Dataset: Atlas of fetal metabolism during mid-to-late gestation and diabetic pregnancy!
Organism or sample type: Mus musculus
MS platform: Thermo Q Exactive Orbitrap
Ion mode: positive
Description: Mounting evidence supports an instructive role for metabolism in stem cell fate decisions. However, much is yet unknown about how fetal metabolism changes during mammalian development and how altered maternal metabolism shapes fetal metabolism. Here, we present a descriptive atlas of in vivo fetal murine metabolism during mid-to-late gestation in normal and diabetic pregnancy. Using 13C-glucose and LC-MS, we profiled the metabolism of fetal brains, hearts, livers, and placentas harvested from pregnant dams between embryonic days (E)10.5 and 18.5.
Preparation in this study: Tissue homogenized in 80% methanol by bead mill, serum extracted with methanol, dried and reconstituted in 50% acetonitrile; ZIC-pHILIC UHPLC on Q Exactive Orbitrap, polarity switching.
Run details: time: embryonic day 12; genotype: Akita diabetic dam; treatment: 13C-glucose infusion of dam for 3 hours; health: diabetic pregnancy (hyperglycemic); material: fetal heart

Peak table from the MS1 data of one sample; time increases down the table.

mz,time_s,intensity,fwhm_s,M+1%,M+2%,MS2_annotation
419.315,90,6.5e5,28,-,-,
836.612,90,6.4e5,19,53,-,
634.451,90,6.3e5,19,-,-,
379.247,90,6.0e5,25,-,-,
916.559,90,5.9e5,19,-,-,
376.341,90,5.9e5,31,-,-,
724.526,90,5.6e5,31,-,-,
544.361,90,5.3e5,19,-,-,
590.425,90,5.0e5,19,-,-,
527.336,90,4.8e5,17,42,-,
804.551,90,4.6e5,22,-,-,
467.278,90,4.5e5,19,-,-,
754.536,90,4.5e5,28,62,-,
616.461,90,4.4e5,19,-,-,
312.325,90,4.4e5,25,-,-,
84.285,90,4.1e5,25,-,-,
540.425,90,4.0e5,22,-,-,
86.951,90,3.7e5,28,-,-,
722.502,90,3.7e5,25,-,-,
746.567,90,3.6e5,31,-,-,
531.407,90,3.3e5,14,-,-,
667.948,90,3.2e5,11,-,-,
337.200,90,3.1e5,31,-,-,
85.396,90,3.1e5,11,-,-,
672.487,90,2.6e5,11,-,-,
778.537,90,2.4e5,11,-,-,
760.583,93,8.4e6,31,48,16,
734.567,93,3.4e6,28,37,18,
282.295,93,3.2e6,31,-,-,
282.327,93,3.1e6,17,-,-,
591.581,93,3.0e6,25,41,-,
786.598,93,2.9e6,31,50,-,
466.174,93,2.9e6,19,19,-,
310.309,93,2.7e6,28,20,-,
468.190,93,2.3e6,19,22,-,
338.341,93,1.7e6,22,21,-,
563.596,93,1.7e6,25,-,-,
299.257,93,1.5e6,17,20,-,
293.190,93,1.3e6,22,36,-,
450.378,93,1.2e6,25,29,-,
451.163,93,1.2e6,22,29,-,
563.405,93,1.2e6,28,56,-,
282.157,93,1.1e6,19,-,-,
563.689,93,1.1e6,25,46,-,
593.597,93,8.7e5,25,-,-,
297.241,93,8.1e5,19,-,-,
271.226,93,7.8e5,19,-,-,
282.309,93,7.4e5,22,-,-,
362.758,93,7.4e5,22,-,-,
288.252,93,6.9e5,17,-,-,
282.243,93,6.7e5,22,-,-,
390.320,93,6.1e5,25,-,-,
426.342,93,6.0e5,14,-,-,
767.559,93,5.8e5,17,-,-,
323.305,93,5.6e5,25,-,-,
391.283,93,5.4e5,14,-,-,
279.159,93,5.4e5,28,-,-,
599.389,93,5.2e5,22,-,-,
392.315,93,5.2e5,19,-,-,
282.315,93,5.1e5,28,-,-,
678.477,93,5.1e5,25,-,-,
400.305,93,4.6e5,19,-,-,
313.236,93,4.4e5,17,-,-,
422.347,93,4.2e5,25,-,-,
900.562,93,4.1e5,25,61,-,
589.565,93,4.0e5,28,-,-,
84.509,93,3.7e5,25,-,-,
678.504,93,3.7e5,19,-,-,
81.394,93,3.7e5,19,-,-,
614.446,93,3.5e5,22,-,-,
484.383,93,3.5e5,17,-,-,
532.384,93,3.5e5,25,-,-,
794.602,93,3.5e5,17,-,-,
438.378,93,3.2e5,19,-,-,
585.374,93,3.2e5,22,-,-,
373.294,93,3.1e5,22,-,-,
546.399,93,3.1e5,25,-,-,
399.250,93,3.1e5,14,-,-,
792.588,93,2.9e5,19,-,-,
356.278,93,2.8e5,25,-,-,
280.142,93,2.6e5,14,-,-,
380.336,93,2.6e5,19,-,-,
563.635,93,2.6e5,11,-,-,
87.063,93,2.6e5,11,-,-,
674.504,93,2.4e5,22,-,-,
282.278,95,5.2e8,28,20,2,
563.549,95,2.8e8,25,39,8,
561.534,95,5.3e7,25,39,-,
299.305,95,2.6e7,28,19,2,C18H39N2O+
297.289,95,1.5e7,28,19,-,
284.294,95,1.2e7,31,20,2,
559.518,95,3.9e6,25,41,-,
265.252,95,3.1e6,28,18,-,
619.612,95,1.7e6,25,41,-,
70.569,95,9.5e5,31,-,-,
280.210,95,8.9e5,28,-,-,
280.279,95,8.8e5,25,-,-,
247.241,95,8.7e5,28,-,-,
500.378,95,8.6e5,19,28,-,
286.237,95,7.7e5,17,-,-,
703.574,95,7.6e5,28,45,-,
140.886,95,5.8e5,25,-,-,
488.357,95,5.4e5,19,-,-,
558.420,95,5.4e5,19,-,-,
286.273,95,5.0e5,22,-,-,
563.182,95,4.7e5,17,-,-,
280.387,95,4.6e5,28,-,-,
273.289,95,4.5e5,25,-,-,
556.404,95,4.2e5,28,-,-,
212.200,95,3.8e5,25,-,-,
336.310,95,3.7e5,25,-,-,
301.320,95,3.7e5,28,-,-,
325.321,95,3.7e5,28,-,-,
72.044,95,3.6e5,22,-,-,
873.304,95,3.4e5,22,-,-,
281.247,95,3.3e5,25,-,-,
280.199,95,3.0e5,14,-,-,
226.216,95,2.9e5,33,-,-,
300.252,95,2.9e5,22,-,-,
70.065,95,2.8e5,31,-,-,
261.221,95,2.5e5,22,-,-,
280.263,98,1.4e8,28,20,2,
404.206,98,5.0e7,22,23,4,C22H30NO6+
537.534,98,2.9e7,28,40,7,C34H69N2O2+
387.179,98,1.4e7,22,23,4,
298.273,98,8.0e6,22,20,-,
263.236,98,4.5e6,28,23,-,C18H31O+
282.332,98,3.3e6,25,18,-,
387.192,98,2.9e6,25,25,18,
535.519,98,2.8e6,28,37,-,
563.504,98,1.6e6,25,39,-,
442.337,98,1.4e6,19,34,33,
382.279,98,1.2e6,22,-,-,
485.357,98,1.1e6,19,35,-,
440.320,98,9.0e5,17,-,-,
668.461,98,8.2e5,19,59,-,
498.363,98,5.9e5,25,-,-,
272.185,98,5.7e5,20,-,-,
340.269,98,5.3e5,11,-,-,
269.210,98,5.2e5,19,-,-,
416.227,98,4.8e5,17,-,-,
198.185,98,4.7e5,28,-,-,
295.273,98,4.5e5,22,-,-,
83.085,98,4.3e5,19,-,-,
701.557,98,4.3e5,25,-,-,
368.263,98,4.0e5,19,-,-,
576.409,98,3.7e5,19,-,-,
398.311,98,3.6e5,28,-,-,
341.316,98,3.5e5,25,-,-,
302.232,98,3.5e5,19,-,-,
283.408,98,3.5e5,17,-,-,
71.085,98,3.0e5,22,-,-,
426.305,98,2.8e5,17,-,-,
292.284,98,2.7e5,22,-,-,
394.352,98,2.7e5,22,-,-,
561.676,98,2.6e5,19,-,-,
121.064,98,2.6e5,22,-,-,
105.069,98,2.4e5,11,-,-,
256.263,101,2.3e7,30,19,2,
219.187,101,1.8e7,17,12,-,
316.320,101,1.3e7,25,21,2,C19H42NO2+
278.247,101,8.4e6,22,17,-,
296.257,101,7.9e6,22,20,-,
243.182,101,5.9e6,25,30,-,
316.284,101,4.1e6,25,24,-,
314.268,101,3.3e6,25,19,-,
294.242,101,3.2e6,22,20,-,
420.200,101,3.0e6,22,23,-,
384.295,101,2.2e6,17,18,-,
326.253,101,2.2e6,17,14,38,
283.117,101,1.9e6,22,18,-,
312.252,101,1.9e6,25,22,-,
509.503,101,1.8e6,22,41,-,
324.237,101,1.7e6,19,-,-,
310.237,101,1.6e6,25,20,-,
358.367,101,1.2e6,25,23,-,
296.185,101,1.1e6,19,-,-,
292.226,101,1.0e6,22,-,-,
563.395,101,1.0e6,14,-,-,
267.122,101,9.8e5,22,-,-,
426.356,101,9.1e5,22,-,-,
330.263,101,9.0e5,25,-,-,
245.226,101,9.0e5,28,-,-,
282.253,101,8.2e5,25,-,-,
481.471,101,7.8e5,20,-,-,
280.312,101,7.8e5,28,-,-,
563.490,101,6.6e5,28,-,-,
446.228,101,6.5e5,25,-,-,
270.242,101,6.2e5,19,-,-,
500.458,101,5.5e5,11,-,-,
283.331,101,5.4e5,28,-,-,
424.341,101,5.2e5,20,-,-,
280.136,101,5.1e5,33,-,-,
428.372,101,4.3e5,25,-,-,
368.300,101,4.1e5,25,-,-,
332.315,101,3.5e5,17,-,-,
456.352,101,3.2e5,28,-,-,
381.284,101,3.2e5,11,-,-,
357.322,101,3.0e5,28,-,-,
240.232,101,2.6e5,28,-,-,
526.291,101,2.5e5,25,-,-,
288.289,104,4.2e7,25,19,2,
419.169,104,5.1e6,20,25,-,C22H27O8+
436.195,104,3.3e6,20,24,-,C22H30NO8+
251.185,104,3.0e6,17,22,-,
400.341,104,2.6e6,22,25,-,
228.232,104,1.9e6,22,-,-,
309.226,104,1.9e6,20,11,-,
403.174,104,1.8e6,19,33,-,
401.158,104,1.7e6,20,-,-,
330.336,104,1.4e6,22,19,-,
266.196,104,1.1e6,17,-,-,
249.169,104,1.0e6,17,-,-,
511.519,104,9.4e5,25,-,-,
200.200,104,9.1e5,20,-,-,
276.232,104,7.9e5,22,-,-,
395.299,104,7.3e5,17,-,-,
280.215,104,6.1e5,14,-,-,
308.221,104,5.9e5,22,-,-,
418.185,104,5.1e5,22,-,-,
268.211,104,5.1e5,14,-,-,
502.294,104,4.9e5,17,-,-,
184.169,104,4.5e5,28,-,-,
119.048,104,4.4e5,20,-,-,
300.289,104,4.3e5,30,-,-,
274.083,104,4.2e5,14,-,-,
540.553,104,4.1e5,25,-,-,
564.707,104,4.1e5,28,-,-,
290.210,104,3.8e5,20,-,-,
307.237,104,3.6e5,17,-,-,
214.180,104,3.4e5,11,-,-,
326.232,104,3.3e5,31,-,-,
255.158,104,3.2e5,28,-,-,
279.231,104,3.0e5,22,-,-,
269.174,104,2.5e5,17,-,-,
196.169,104,2.4e5,25,-,-,
239.164,104,2.4e5,22,-,-,
163.133,107,4.2e6,14,9,-,
496.338,107,3.5e6,20,28,-,
258.279,107,3.4e6,20,19,-,
524.370,107,1.6e6,22,31,-,
180.159,107,1.2e6,14,-,-,
186.149,107,9.7e5,14,-,-,
544.338,107,7.3e5,25,-,-,
520.338,107,6.4e5,22,-,-,
522.355,107,6.3e5,22,33,-,
242.174,107,5.9e5,31,-,-,
360.200,107,5.8e5,14,-,-,
282.248,107,5.5e5,17,-,-,
279.093,107,5.1e5,20,-,-,
228.195,107,4.9e5,22,-,-,
123.080,107,4.5e5,17,-,-,
91.286,107,3.7e5,28,-,-,
198.148,107,3.5e5,17,-,-,
283.153,107,3.4e5,28,-,-,
181.122,107,3.2e5,22,-,-,
231.159,107,3.2e5,20,-,-,
288.342,107,2.5e5,22,-,-,
207.159,107,2.5e5,22,-,-,
272.258,107,2.4e5,17,-,-,
230.247,110,7.0e6,17,16,-,
329.315,110,1.0e6,20,-,-,
171.149,110,8.8e5,20,-,-,
212.164,110,7.4e5,17,-,-,
398.325,110,5.6e5,20,-,-,
191.127,110,4.8e5,17,-,-,
542.206,110,4.7e5,14,-,-,
215.127,110,4.2e5,17,-,-,
109.101,110,4.1e5,25,-,-,
450.174,110,3.8e5,11,-,-,
371.326,110,3.7e5,17,-,-,
244.190,110,3.3e5,17,-,-,
211.132,110,2.9e5,20,-,-,
229.143,110,2.8e5,17,-,-,
225.112,110,2.5e5,17,-,-,
673.245,112,8.3e6,14,36,11,
172.133,112,4.5e6,19,9,-,C9H18NO2+
241.190,112,4.4e6,11,14,-,
135.101,112,4.2e6,11,-,-,
301.284,112,2.3e6,14,21,-,
229.190,112,1.5e6,11,-,-,
193.143,112,1.5e6,11,-,-,
343.294,112,1.4e6,17,-,-,
372.310,112,1.1e6,20,-,-,
210.170,112,9.2e5,11,-,-,
434.180,112,7.1e5,14,-,-,
313.320,112,6.2e5,34,-,-,
170.154,112,5.5e5,33,-,-,
344.227,112,5.2e5,11,-,-,
370.294,112,4.6e5,17,-,-,
416.336,112,4.2e5,14,-,-,
155.106,112,4.0e5,31,-,-,
221.164,112,3.8e5,14,-,-,
388.253,112,3.7e5,8,-,-,
199.132,112,3.6e5,22,-,-,
262.164,112,2.6e5,22,-,-,
197.117,112,2.3e5,11,-,-,
302.195,115,6.1e6,11,14,-,
511.681,115,2.0e6,11,51,-,
221.169,115,1.6e6,23,27,-,
190.144,115,1.4e6,11,-,-,
285.289,115,1.1e6,31,15,-,
152.128,115,9.1e5,20,-,-,
158.117,115,7.3e5,26,-,-,
449.143,115,5.1e5,8,-,-,
74.804,115,4.5e5,11,-,-,
292.211,115,4.0e5,14,-,-,
344.278,115,3.9e5,17,-,-,
290.195,115,2.8e5,19,-,-,
182.154,115,2.7e5,11,-,-,
228.159,115,2.5e5,14,-,-,
226.143,115,2.4e5,26,-,-,
274.164,115,2.4e5,17,-,-,
192.159,118,6.6e8,11,10,-,Triisopropanolamine; C9H21NO3 [M+H]+
201.159,118,3.8e7,11,-,-,
324.137,118,2.7e7,11,16,3,
350.116,118,1.7e7,11,15,-,C16H20N3O4S+
174.149,118,6.8e6,11,9,-,C9H20NO2+
686.235,118,3.5e6,8,78,-,
256.130,118,3.3e6,11,-,-,
184.133,118,2.8e6,11,-,-,
699.225,118,1.7e6,11,49,-,
193.157,118,1.5e6,8,-,-,
193.155,118,1.3e6,8,-,-,
156.138,118,1.2e6,14,-,-,
160.042,118,1.1e6,8,-,-,
256.175,118,1.0e6,8,-,-,
239.148,118,6.5e5,11,-,-,
218.138,118,4.4e5,8,-,-,
196.096,118,3.0e5,8,-,-,
183.101,118,2.7e5,17,-,-,
216.159,118,2.4e5,17,-,-,
247.166,121,1.6e6,11,-,-,
187.144,121,1.5e6,24,-,-,
187.086,121,1.5e6,23,13,-,
195.122,121,9.5e5,11,-,-,
301.127,121,8.4e5,21,-,-,
137.081,121,3.8e5,45,-,-,
142.122,121,3.4e5,51,-,-,
558.200,121,3.3e5,11,-,-,
204.123,121,2.5e5,66,-,-,C9H18NO4+
223.141,121,2.5e5,15,-,-,
200.145,123,2.5e6,24,12,18,
171.112,123,2.1e6,232,9,-,C8H15N2O2+
341.326,123,9.5e5,30,-,-,
199.148,123,5.7e5,27,-,-,
114.091,123,5.4e5,33,-,-,
304.260,123,4.8e5,34,-,-,
339.311,123,4.0e5,51,-,-,
173.071,126,1.4e6,24,11,-,
135.101,126,8.3e5,21,-,-,
170.117,126,6.1e5,61,-,-,
342.311,126,2.4e5,40,-,-,
462.297,129,6.1e5,12,23,-,
151.096,129,3.8e5,31,-,-,
146.117,129,2.6e5,34,-,-,C7H16NO2+
198.052,132,7.7e6,25,5,-,C5H13NO5P+
181.026,132,4.7e6,25,-,-,
192.132,132,8.4e5,21,-,-,
188.128,132,8.3e5,59,-,-,
222.052,132,6.5e5,31,-,-,
192.231,132,4.7e5,12,-,-,
240.074,132,3.1e5,18,-,-,
282.156,132,3.1e5,18,-,-,
385.341,132,2.5e5,40,-,-,
104.071,135,1.0e6,160,-,-,
208.154,135,8.5e5,40,10,-,
168.123,135,2.5e5,34,-,-,
298.096,138,9.9e5,37,16,-,
381.296,138,2.4e5,34,-,-,
120.056,141,5.1e5,15,-,-,
190.107,141,3.2e5,233,-,-,C8H16NO4+
151.086,145,7.7e5,28,9,-,
246.169,145,3.3e5,53,-,-,
123.055,151,6.0e6,28,7,-,C6H6N2O [M+H]+
202.180,154,2.9e6,38,12,-,
130.086,157,3.9e5,31,8,-,C6H12NO2+
244.263,160,6.9e5,79,17,-,C15H34NO+
153.066,160,5.4e5,35,8,-,
232.154,176,2.5e6,51,13,7,C11H22NO4+
234.077,198,8.6e5,107,7,5,
242.099,198,8.2e5,51,10,-,
150.112,198,2.7e5,44,-,-,
315.157,198,2.6e5,108,-,-,
220.117,202,1.1e7,57,10,1,pantothenic acid; C9H17NO5 [M+H]+
268.103,202,3.5e6,41,12,3,C10H14N5O4+
200.091,202,5.9e5,57,12,-,C9H14NO4+
144.065,217,3.6e5,117,14,-,
136.062,221,6.3e6,32,6,-,
774.256,221,2.8e5,57,44,-,
132.065,224,4.6e5,54,7,4,C5H10NO3+
258.169,224,4.1e5,19,12,-,
215.139,224,2.6e5,19,9,-,
218.138,227,8.4e5,51,23,6,
210.133,227,5.5e5,38,10,-,
114.066,230,2.7e6,32,4,-,C4H8N3O+
377.173,236,2.8e5,26,18,-,
180.032,236,2.7e5,35,-,-,
166.086,239,1.6e7,22,13,-,C9H12NO2+
120.081,239,1.9e6,22,8,-,C8H10N+
